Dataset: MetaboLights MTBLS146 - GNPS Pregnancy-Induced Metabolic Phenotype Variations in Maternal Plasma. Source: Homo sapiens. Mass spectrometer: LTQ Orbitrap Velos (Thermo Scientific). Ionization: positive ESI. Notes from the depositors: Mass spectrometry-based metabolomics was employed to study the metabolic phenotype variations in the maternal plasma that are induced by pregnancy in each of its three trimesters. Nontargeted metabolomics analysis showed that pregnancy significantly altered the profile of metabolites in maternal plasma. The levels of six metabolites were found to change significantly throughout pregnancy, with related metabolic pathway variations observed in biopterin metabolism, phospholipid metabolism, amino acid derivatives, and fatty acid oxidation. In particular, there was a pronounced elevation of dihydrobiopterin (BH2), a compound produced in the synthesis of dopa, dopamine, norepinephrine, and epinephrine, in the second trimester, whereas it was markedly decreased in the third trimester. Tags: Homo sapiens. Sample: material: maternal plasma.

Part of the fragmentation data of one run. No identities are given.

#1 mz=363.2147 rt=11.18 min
- Tall: 327.3064; 309.3045; 345.2592
- Medium: 267.2413; 297.3033; 291.2637; 281.2419; 269.2630; 121.0985
- Short: 241.2240; 249.2135; 251.2364; 279.2408; 315.2659; 299.2708; 223.1951; 285.2750; 263.2449; 225.1856; 147.0925; 239.2033; 243.2224

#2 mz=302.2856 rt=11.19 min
- Tall: 201.1642; 285.2555
- Medium: 132.1095; 202.1581; 183.1810; 246.3094; 104.1162; 173.1611
- Short: 228.2652; 131.1233; 155.1200; 225.2083; 103.1363; 219.2009; 220.2454; 158.1871; 159.1497

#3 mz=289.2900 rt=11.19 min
- Tall: 106.1340
- Medium: 107.1333

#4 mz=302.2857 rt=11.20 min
- Tall: 201.1703; 285.3065; 132.1276; 202.1811
- Medium: 183.1833; 246.2838; 104.1288; 173.1768
- Short: 228.2586; 131.1527; 103.1339; 158.1697; 155.1725; 220.2352; 219.1600; 115.1393; 141.1227; 159.1527; 150.1288

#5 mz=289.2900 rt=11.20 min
- Tall: 104.1294; 257.1148; 188.1728
- Medium: 119.0378; 282.2240; 189.0191; 231.2475; 201.2168; 280.7580; 232.2025; 174.1715; 246.2570; 203.2477; 200.1732; 169.0847; 204.1709; 220.1335

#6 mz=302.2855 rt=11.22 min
- Tall: 201.1690; 132.0976; 202.1188
- Medium: 285.2302; 183.1328; 104.1032; 246.2429; 131.1058; 173.1425
- Short: 158.1858; 228.2211; 103.1160; 176.1209; 150.0971; 155.1414; 220.1761; 219.1352; 90.0789; 115.0672

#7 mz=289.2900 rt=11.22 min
- Tall: 107.1420
- Medium: 189.1783; 243.2078
- Short: 201.2194; 257.0766; 145.1551; 202.1892; 137.1739; 233.1718; 231.2618

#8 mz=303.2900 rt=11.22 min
- Tall: 132.1243; 201.1470; 202.1412
- Medium: 104.1277; 131.1745; 183.1660; 246.2908; 158.1629; 103.1405; 173.1544; 176.1525
- Short: 228.2226; 133.0967; 150.1253; 184.1577; 159.1635; 203.1406; 220.1835; 155.1305; 90.1059; 219.1354; 141.1297

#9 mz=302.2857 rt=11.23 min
- Tall: 201.1755; 132.1356; 202.1663
- Medium: 285.2571; 104.1181; 183.1370; 131.1214; 173.1700; 158.1758
- Short: 228.2582; 103.1032; 176.1887; 150.1316; 155.1120; 220.2039; 141.1735; 159.1983; 219.1299; 90.0751

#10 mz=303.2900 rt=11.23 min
- Tall: 201.2233; 202.2126
- Medium: 183.2235; 176.2270; 173.1979
- Short: 150.1899; 203.2005; 184.2047; 220.2681; 115.1528; 219.2491

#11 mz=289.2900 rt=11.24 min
- Tall: 107.1280; 202.2416
- Medium: 89.1050; 118.1192; 103.0823; 201.2427; 119.1261; 257.1317
- Short: 215.2422; 259.2446; 243.1287; 261.3136; 232.2136; 246.2282

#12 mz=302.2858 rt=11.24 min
- Tall: 201.1190; 132.0749; 202.1063
- Medium: 285.1700; 104.0439; 131.0930; 183.1461; 246.2506; 173.1121; 158.1280; 176.1228; 103.0878
- Short: 228.2025; 150.0825; 220.1406; 155.0953; 219.1034; 141.1789; 115.0945; 90.0490; 159.0759; 116.1572

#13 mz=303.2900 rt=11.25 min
- Tall: 132.1584; 201.1819; 202.1973
- Medium: 183.1866; 158.1924; 133.1381; 176.1900
- Short: 173.1963; 150.1584; 203.1982; 228.2729; 184.1877; 159.1724; 105.1414; 220.2103; 247.2900; 155.1939

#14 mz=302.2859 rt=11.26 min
- Tall: 201.1658; 132.1001; 202.1442
- Medium: 104.1186; 183.1708; 131.1144; 246.2806; 173.1216; 158.1943; 103.0955; 176.1670
- Short: 228.2782; 150.1388; 141.1486; 220.2579; 155.1412; 115.0934; 90.0739; 219.1373; 159.1480

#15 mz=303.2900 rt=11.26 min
- Tall: 132.1332; 201.1875; 202.1799
- Medium: 183.1887; 158.1675; 246.2881; 176.1610; 173.1745
- Short: 133.1307; 150.1445; 228.2310; 203.1599; 155.1500; 159.1659; 184.1599; 220.2558; 141.1462

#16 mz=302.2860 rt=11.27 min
- Tall: 201.1842; 132.1350; 202.1747
- Medium: 104.1376; 285.3020; 183.1735; 131.1306; 246.2594; 158.1809; 173.1570; 103.1362
- Short: 228.2477; 176.2025; 150.1353; 220.2424; 219.2544; 141.1182; 159.1473; 115.1037; 258.2555

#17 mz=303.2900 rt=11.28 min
- Tall: 132.1147; 201.1511; 202.1332
- Medium: 104.1225; 131.1588; 183.1382; 158.1583; 103.1293; 246.2411; 176.2011; 173.1753
- Short: 133.0854; 150.1198; 228.2267; 203.1469; 184.1613; 155.1434; 159.1586; 141.1327; 170.2170; 116.1482; 105.1132

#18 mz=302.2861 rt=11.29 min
- Tall: 201.1263; 132.1103; 202.1505
- Medium: 104.0928; 285.2341; 131.1167; 183.1394; 246.2555; 158.1493; 173.1191; 103.1335
- Short: 176.1268; 228.2390; 150.1085; 155.1404; 220.2276; 90.0847; 219.2130; 129.1399; 159.1314; 115.0775

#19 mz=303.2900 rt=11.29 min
- Tall: 132.1268; 201.1591; 202.1497
- Medium: 104.1283; 131.1541; 183.1477; 158.1502; 246.2641; 176.1353; 173.1576
- Short: 133.1121; 150.1162; 228.2513; 203.1299; 184.1301; 159.1401; 155.1794; 284.3534; 220.2182; 116.1538; 105.1318; 141.1175

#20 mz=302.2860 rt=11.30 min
- Tall: 201.1531; 132.0999; 202.1524
- Medium: 104.0795; 131.1143; 183.1421; 285.2707; 246.2511; 158.1294; 173.1715; 103.0916; 176.1336
- Short: 228.2416; 150.1086; 155.1521; 219.1877; 141.1654; 220.1808; 90.0722; 116.0968; 170.1979; 129.1087

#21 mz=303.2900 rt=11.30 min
- Tall: 132.1444; 201.1592; 202.1505
- Medium: 104.1330; 131.1587; 158.1697; 183.1676; 176.1811; 246.2527; 133.1163
- Short: 173.1290; 150.1146; 228.2330; 184.1294; 159.1441; 203.1218; 90.1086; 105.1184; 155.1400

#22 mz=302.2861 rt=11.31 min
- Tall: 132.1155; 201.1544; 202.1554
- Medium: 104.1024; 131.1441; 183.1649; 158.1917; 246.2735; 103.1306; 285.2687; 176.1573; 173.1460
- Short: 150.1582; 220.1972; 155.1490; 90.1080; 219.1887; 141.1698; 116.1362; 159.1314; 115.1302

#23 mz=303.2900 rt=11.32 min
- Tall: 132.1630; 201.1906
- Medium: 202.2063; 104.1400; 158.1675; 183.1908; 176.2099; 133.1263; 246.2974
- Short: 173.1954; 150.1728; 203.1849; 228.2456; 184.2052; 159.1706; 220.2400; 155.1642

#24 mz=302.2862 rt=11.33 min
- Tall: 132.1201; 201.1714
- Medium: 202.1552; 104.0861; 131.1326; 183.1221; 158.1711; 246.3016; 103.1107; 176.1608; 173.1357
- Short: 150.1032; 228.2733; 285.2945; 155.1596; 141.1215; 284.3218; 116.1405; 115.1501

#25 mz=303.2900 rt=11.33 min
- Tall: 132.1529; 201.1874
- Medium: 202.1777; 158.1701; 176.1683; 183.1791; 133.1251
- Short: 246.2779; 150.1449; 173.1892; 203.2588; 159.1658; 228.2686; 184.1995; 105.1431; 220.2301

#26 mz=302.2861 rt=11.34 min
- Tall: 132.1027; 201.1574
- Medium: 202.1435; 104.0742; 131.1266; 183.1335; 158.1368; 103.0976; 246.2450; 176.1396; 173.1284
- Short: 150.1282; 228.2345; 90.1174; 220.1895; 155.0887

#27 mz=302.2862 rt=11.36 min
- Tall: 132.1008; 201.1504
- Medium: 104.1102; 202.1760; 131.1284; 183.1479; 158.1407; 103.1109; 246.3002; 176.1440
- Short: 173.1603; 150.1276; 228.2824; 284.2446; 141.1777; 285.3083; 214.2379; 220.1914; 155.1469; 159.1728

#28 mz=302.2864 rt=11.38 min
- Tall: 132.0923; 201.1511; 202.1348
- Medium: 104.0774; 131.0930; 183.1154; 246.2568; 158.1016; 103.0971; 176.1393; 173.1320; 150.0981
- Short: 284.2672; 228.2860; 214.2529; 258.2485; 155.1501; 285.2512; 90.0321; 220.1836; 159.1206; 170.1748

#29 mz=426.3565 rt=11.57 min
- Tall: 367.3334; 265.2925
- Medium: 283.2590; 247.2801; 297.2594; 269.2418; 311.2762; 255.1709; 241.1791; 157.0562; 325.2827; 227.1787
- Short: 167.1269; 149.1285; 181.2047; 163.1574; 135.1072; 195.1378; 209.2677; 177.1524; 191.1972; 213.1164

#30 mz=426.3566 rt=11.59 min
- Tall: 367.3719; 265.3333
- Medium: 283.3039; 297.3162; 269.2407; 311.3441; 255.2301; 241.2284; 157.0829; 227.1975
- Short: 325.3583; 181.1452; 149.1800; 195.1818; 177.1544; 135.1682; 144.1396; 167.1837; 209.1901; 213.2692; 408.3975; 153.1567

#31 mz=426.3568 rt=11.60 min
- Tall: 367.3575
- Medium: 283.2611; 247.3043; 297.3178; 269.2100; 311.3117; 255.2459; 241.1944; 157.0617; 227.1839; 325.3456
- Short: 149.1539; 181.1881; 163.1401; 167.1686; 177.2217; 195.1631; 358.4350; 191.1848; 135.1355; 153.1428; 408.4096

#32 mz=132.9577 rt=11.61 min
- Tall: 88.9838; 101.0235
- Medium: 105.0885
- Short: 87.0430; 90.0668

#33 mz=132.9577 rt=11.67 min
- Tall: 101.0022; 88.9330
- Short: 87.0243; 88.0704; 91.1086; 89.9326

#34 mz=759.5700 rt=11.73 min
- Tall: 496.3915; 502.3704; 478.4005
- Medium: 497.3764; 503.3724; 575.5712; 520.3561; 479.3929; 576.5482
- Short: 521.3481; 504.3466; 498.3875; 519.2795; 577.5547

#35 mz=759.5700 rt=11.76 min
- Tall: 496.3619; 502.3671; 478.4030
- Medium: 497.3747; 503.3555; 575.5519; 520.3496; 479.3848; 576.5445
- Short: 521.3250; 498.3372; 504.3735; 519.1638; 577.5427; 700.5950

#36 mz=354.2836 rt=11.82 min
- Tall: 103.1219; 175.1353
- Medium: 337.1873

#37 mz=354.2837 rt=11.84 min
- Tall: 103.0760; 175.0748
- Medium: 337.3013

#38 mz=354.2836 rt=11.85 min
- Tall: 103.1131; 175.0925
- Medium: 337.1853

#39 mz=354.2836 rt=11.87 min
- Tall: 103.1034; 175.0817
- Medium: 337.3272

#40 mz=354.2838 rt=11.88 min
- Tall: 103.1123; 175.1241
- Medium: 337.3286

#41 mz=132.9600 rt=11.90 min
- Tall: 100.9987; 88.9701
- Medium: 105.0689
- Short: 87.0948

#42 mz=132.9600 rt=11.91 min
- Tall: 101.0503; 89.0554
- Medium: 105.1349
- Short: 87.0102

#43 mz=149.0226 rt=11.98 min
- Tall: 121.0347; 116.9954
- Medium: 119.0354; 131.0034
- Short: 81.1171; 106.0335

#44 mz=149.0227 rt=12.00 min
- Tall: 116.9950; 121.0400
- Medium: 119.0427; 131.0902
- Short: 122.1576; 132.1499; 130.1367

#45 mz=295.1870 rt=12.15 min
- Tall: 232.9466; 277.2989; 183.0830; 263.2968
- Medium: 265.1091; 251.0508
- Short: 267.3322; 280.3458; 264.2095; 238.1883; 237.1974; 252.1834; 249.2024; 253.2566; 218.8899; 234.0753; 279.2079; 185.1488; 250.1726; 278.2480; 211.1718; 239.2513

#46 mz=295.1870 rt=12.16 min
- Tall: 232.9424; 183.0953; 277.2999
- Medium: 263.2223; 265.1574
- Short: 251.2159; 259.3102; 264.1616; 267.2443; 252.2618; 237.2680; 266.2596; 161.1924; 280.2837; 249.2577; 250.1963; 219.0571; 199.1356; 279.3003; 234.0160

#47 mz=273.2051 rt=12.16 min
- Tall: 161.0568; 143.0754
- Medium: 241.1736
- Short: 129.0620; 229.1746; 230.1736; 215.0967; 111.1206; 227.2791

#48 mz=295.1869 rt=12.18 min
- Tall: 232.8996; 183.0874; 277.2737
- Medium: 263.3009; 245.2558; 238.2603; 267.2532
- Short: 265.2575; 250.2376; 280.2192; 279.3247; 264.3322; 199.2515; 252.1996; 262.3065; 218.9202; 259.2723; 276.2997; 233.9541; 221.2473; 197.2355; 121.1293

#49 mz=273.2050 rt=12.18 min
- Tall: 161.0729; 143.0999
- Medium: 241.2443
- Short: 129.0742; 111.1014; 229.1784

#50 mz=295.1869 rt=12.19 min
- Tall: 232.9031; 183.0711; 263.2899; 277.3194
- Medium: 265.1357; 267.2354; 251.1830
- Short: 264.1635; 223.0858; 221.2063; 250.2737; 252.2615; 259.2682; 280.2427; 234.0683; 211.2104; 238.2777; 237.2050; 235.2165; 171.2177; 266.2810; 239.2312

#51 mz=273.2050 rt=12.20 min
- Tall: 161.1144; 143.1098
- Medium: 241.2239
- Short: 129.1404; 111.1504

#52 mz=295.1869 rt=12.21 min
- Tall: 232.8814; 182.9967
- Medium: 277.2429; 263.3066; 264.8860
- Short: 251.0766; 245.1917; 233.9709; 249.2762; 280.2343; 267.2257; 238.2924; 279.2600; 221.2627; 281.2411; 185.2143; 193.2017; 239.2807

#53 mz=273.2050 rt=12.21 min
- Tall: 161.0473; 143.0713
- Medium: 241.1303
- Short: 129.0962; 229.1679; 230.2358; 228.1802; 111.0482; 215.1183

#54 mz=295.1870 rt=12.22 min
- Tall: 232.9360; 183.1010
- Medium: 277.3303; 263.3209; 265.2508; 251.1555; 267.3164
- Short: 264.2391; 233.8967; 250.2377; 253.2646; 249.3014; 252.3108; 239.2294; 237.2361; 218.8464; 279.2784; 268.3292; 203.0478; 171.2142; 235.2177; 199.0192

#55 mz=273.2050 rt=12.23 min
- Tall: 161.0739; 143.0434
- Medium: 241.1888
- Short: 129.0217; 228.1277; 229.1684; 230.1318; 111.0872; 255.1966

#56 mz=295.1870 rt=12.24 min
- Tall: 232.9054
- Medium: 183.0459; 277.2741; 263.2653; 267.3286
- Short: 238.2394; 264.2457; 251.1842; 265.2036; 234.0027; 218.9824; 252.2486; 235.1417; 249.1960; 237.2727; 280.2371; 253.2730; 262.2514; 171.1200

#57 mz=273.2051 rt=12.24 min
- Tall: 161.0736; 143.0495
- Medium: 241.1921
- Short: 228.2567; 229.2048; 215.2565; 129.0436; 230.1708; 227.2303; 255.2781; 242.2087; 216.1804; 243.0812

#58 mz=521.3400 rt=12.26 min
- Tall: 502.6644; 503.4968

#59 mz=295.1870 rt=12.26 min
- Tall: 232.9491
- Medium: 277.2802; 183.0598; 263.2755
- Short: 251.2466; 265.1998; 233.9200; 264.2772; 280.3391; 245.2729; 252.2201; 278.3313; 266.3114; 218.9559; 262.2251; 199.1880; 225.2510

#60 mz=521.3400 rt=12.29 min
- Tall: 503.4885
- Short: 185.1888

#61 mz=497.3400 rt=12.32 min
- Tall: 478.4333; 479.3847
- Medium: 185.0968
- Short: 480.2036

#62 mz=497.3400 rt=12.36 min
- Tall: 479.1712; 478.4541; 479.8254
- Short: 185.1849

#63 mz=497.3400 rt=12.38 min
- Tall: 478.6723; 479.5334
- Short: 185.1292
